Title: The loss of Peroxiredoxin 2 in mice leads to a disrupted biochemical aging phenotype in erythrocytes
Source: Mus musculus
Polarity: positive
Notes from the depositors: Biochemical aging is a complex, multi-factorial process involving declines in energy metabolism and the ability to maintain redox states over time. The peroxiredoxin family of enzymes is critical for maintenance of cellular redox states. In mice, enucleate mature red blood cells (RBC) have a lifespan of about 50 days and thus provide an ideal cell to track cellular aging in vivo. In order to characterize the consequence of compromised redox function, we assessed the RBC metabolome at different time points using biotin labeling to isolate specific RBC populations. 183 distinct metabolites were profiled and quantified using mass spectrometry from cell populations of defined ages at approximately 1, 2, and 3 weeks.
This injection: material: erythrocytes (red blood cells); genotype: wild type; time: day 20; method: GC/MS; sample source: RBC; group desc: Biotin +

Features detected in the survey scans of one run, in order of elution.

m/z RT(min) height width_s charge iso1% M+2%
96.1 14.53 1.9e5 6 - - -
77.0 14.53 8.2e4 1 - - -
72.2 14.54 1.7e5 5 - - -
203.6 14.54 6.1e4 1 - - -
205.3 14.54 1.5e5 5 - - -
431.1 14.54 7.9e4 3 - - -
87.4 14.54 6.1e4 1 - - -
355.4 14.54 1.1e5 2 - - -
95.3 14.54 8.5e4 3 - - -
58.4 14.54 7.6e4 1 - - -
357.2 14.55 7.0e4 1 - - -
210.2 14.55 7.0e4 3 - - -
430.1 14.55 6.5e4 4 - - -
193.1 14.55 2.0e5 19 - - -
203.8 14.56 6.7e4 1 - - -
204.7 14.57 7.4e4 2 - - -
190.6 14.57 7.0e4 3 - - -
59.0 14.58 7.9e4 4 - - -
119.1 14.58 7.7e4 3 - - -
253.0 14.59 6.2e4 3 - - -
326.1 14.61 1.1e5 5 - - -
210.2 14.61 6.5e4 4 - - -
268.0 14.62 6.3e4 2 - - -
103.0 14.62 6.1e4 5 - - -
223.1 14.63 6.8e4 3 - - -
162.5 14.63 6.8e4 2 - - -
191.6 14.63 1.2e5 2 - - -
251.1 14.63 9.3e4 1 - - -
279.9 14.63 6.4e4 8 - - -
145.9 14.64 9.7e4 2 - - -
176.5 14.64 6.8e4 2 - - -
265.1 14.64 1.3e5 2 - - -
119.1 14.65 2.7e5 2 - - -
282.7 14.65 1.4e5 2 - - -
134.2 14.65 9.7e4 2 - - -
279.5 14.65 6.8e4 4 - - -
118.0 14.65 6.5e4 2 - - -
204.1 14.66 8.2e4 3 - - -
178.9 14.66 7.5e4 2 - - -
266.0 14.66 7.0e4 4 - - -
430.0 14.66 6.3e4 3 - - -
116.8 14.66 6.2e4 2 - - -
132.7 14.67 1.7e5 2 - - -
190.6 14.67 1.3e5 1 - - -
195.1 14.67 7.0e4 1 - - -
401.1 14.67 6.1e4 3 - - -
222.1 14.68 7.2e4 2 - - -
313.4 14.68 6.4e4 1 - - -
71.8 14.68 8.9e4 2 - - -
431.0 14.69 5.9e4 4 - - -
356.7 14.70 9.5e4 3 - - -
353.0 14.70 5.9e4 1 - - -
295.2 14.71 1.5e5 1 1 17 -
372.8 14.71 1.3e5 2 - - -
290.2 14.71 8.2e4 2 - - -
244.7 14.71 6.6e4 1 - - -
336.6 14.71 5.9e4 2 - - -
371.4 14.71 2.0e5 2 - - -
357.1 14.71 1.5e5 2 - - -
356.2 14.71 1.3e5 2 - - -
289.5 14.71 1.1e5 2 - - -
223.1 14.71 9.7e4 2 - - -
450.0 14.71 9.1e4 2 - - -
448.5 14.71 8.1e4 1 - - -
432.0 14.71 6.4e4 2 1 43 -
463.1 14.71 6.4e4 2 - - -
343.2 14.71 2.5e5 2 - - -
140.1 14.71 1.8e5 2 - - -
60.1 14.71 1.5e5 2 - - -
288.3 14.71 9.6e4 2 - - -
428.7 14.71 7.8e4 2 - - -
346.6 14.71 7.3e4 2 - - -
87.7 14.71 6.2e4 2 - - -
339.4 14.72 2.3e5 2 - - -
342.1 14.72 2.3e5 7 - - -
365.8 14.72 2.3e5 1 - - -
210.1 14.72 2.2e5 2 - - -
312.3 14.72 1.9e5 2 - - -
287.1 14.72 1.8e5 1 - - -
315.3 14.72 1.6e5 2 - - -
364.4 14.72 1.3e5 2 - - -
298.2 14.72 1.2e5 2 - - -
87.1 14.72 1.2e5 2 - - -
344.2 14.72 1.1e5 2 - - -
416.6 14.72 1.1e5 1 - - -
252.3 14.72 1.1e5 1 - - -
417.3 14.72 9.3e4 3 - - -
236.2 14.72 7.1e4 2 - - -
319.6 14.72 7.1e4 2 - - -
51.2 14.72 7.1e4 1 - - -
296.5 14.72 6.7e4 2 - - -
62.1 14.72 6.6e4 2 - - -
300.4 14.72 2.7e5 1 - - -
314.1 14.72 2.7e5 1 - - -
324.5 14.72 2.6e5 2 - - -
271.3 14.72 2.6e5 2 - - -
299.2 14.72 2.5e5 1 - - -
244.2 14.72 2.4e5 1 - - -
114.2 14.72 2.4e5 2 - - -
364.8 14.72 2.4e5 1 - - -
